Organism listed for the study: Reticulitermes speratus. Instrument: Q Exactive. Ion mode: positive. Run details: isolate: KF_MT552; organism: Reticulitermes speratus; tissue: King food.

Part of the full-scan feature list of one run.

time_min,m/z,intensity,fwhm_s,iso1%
12.11,441.3299,6.9e4,8,-
12.11,287.2048,6.1e4,29,-
12.11,368.3156,5.4e4,17,-
12.15,402.3582,8.6e4,12,-
12.18,527.8594,1.8e5,8,-
12.18,390.3215,1.1e5,12,-
12.21,334.3103,1.7e5,12,-
12.24,372.3473,1.3e5,11,-
12.24,419.3159,1.1e5,26,-
12.24,349.9972,4.3e4,53,-
12.27,422.2894,6.7e4,15,-
12.31,234.9469,5.6e4,24,-
12.35,332.9593,2.2e5,11,-
12.35,289.9900,1.9e5,11,-
12.35,312.9429,1.8e5,11,-
12.35,404.8162,1.5e5,7,-
12.35,496.3847,1.4e5,9,-
12.35,247.9432,1.2e5,13,-
12.35,271.9165,1.2e5,9,-
12.35,331.9738,1.1e5,17,-
12.35,468.8450,9.9e4,7,-
12.35,358.9955,9.6e4,11,-
12.35,330.9153,7.8e4,11,-
12.35,243.0428,6.5e4,14,-
12.35,346.9385,5.7e4,9,-
12.35,224.0117,5.1e4,12,-
12.40,304.1870,9.1e4,20,-
12.43,357.3000,1.2e5,16,-
12.43,392.3367,6.2e4,8,-
12.43,490.3039,6.1e4,18,-
12.43,533.3408,5.4e4,41,-
12.43,238.0499,3.9e4,196,-
12.46,732.5470,1.4e5,9,-
12.49,478.2653,7.4e4,11,-
12.49,520.3328,5.5e4,201,-
12.49,380.9487,4.1e4,87,-
12.51,570.4211,1.7e5,9,-
12.51,228.2322,9.6e4,13,-
12.51,622.4080,4.3e4,11,-
12.51,488.2860,4.2e4,53,-
12.55,279.2510,1.1e5,11,-
12.55,304.1931,1.0e5,24,-
12.55,329.0404,4.7e4,108,-
12.58,688.5212,9.6e4,10,47
12.61,526.3949,2.0e5,12,32
12.61,496.3399,1.4e5,8,-
12.61,452.3583,1.4e5,8,26
12.61,476.2495,4.7e4,49,-
12.64,299.2581,1.0e5,14,-
12.64,316.2845,7.1e4,10,-
12.68,328.9150,1.8e5,12,-
12.68,359.2793,1.5e5,10,-
12.68,318.9433,8.9e4,10,-
12.68,331.9736,8.5e4,14,-
12.68,361.9939,7.4e4,12,-
12.68,377.2898,6.9e4,12,-
12.68,358.9955,5.8e4,52,-
12.68,336.9093,4.7e4,56,-
12.68,399.2718,4.7e4,12,-
12.71,482.3689,2.4e5,10,32
12.71,644.4945,1.4e5,8,-
12.75,251.1433,1.0e5,280,-
12.75,304.2971,7.6e4,28,-
12.75,320.3161,6.2e4,8,-
12.75,332.2793,4.4e4,44,-
12.75,323.0549,4.0e4,37,-
12.78,400.2725,2.1e5,9,28
12.78,304.3036,8.3e4,24,-
12.78,315.2526,4.4e4,17,-
12.81,955.2700,9.0e4,7,-
12.81,399.3581,8.0e4,9,-
12.81,287.2049,6.8e4,38,-
12.81,476.2858,6.3e4,30,-
12.81,326.3051,4.4e4,11,-
12.81,295.2744,4.1e4,7,-
12.84,600.4685,1.6e5,11,49
12.84,261.2213,6.6e4,15,-
12.84,360.2014,6.2e4,24,-
12.84,614.4839,4.7e4,143,-
12.87,251.0370,5.0e4,236,-
12.87,392.1917,4.2e4,26,-
12.87,308.1700,4.2e4,86,-
12.87,518.2973,4.1e4,45,-
12.90,300.0245,4.1e4,100,-
12.97,408.3322,8.8e4,10,28
13.00,911.2446,1.6e5,8,-
13.00,474.2725,9.4e4,12,-
13.00,287.0740,6.8e4,54,-
13.00,304.2817,4.6e4,45,-
13.00,790.5882,4.1e4,16,-
13.04,330.1908,4.9e4,29,-
13.04,540.1618,4.2e4,26,-
13.07,299.2582,1.2e5,12,-
13.07,316.2845,9.6e4,14,-
13.07,321.2055,7.5e4,10,-
13.07,779.1661,6.0e4,8,-
13.07,404.1917,4.0e4,27,-
13.10,360.3623,1.5e5,10,-
13.10,341.3047,6.0e4,20,-
13.10,333.2630,5.7e4,8,-
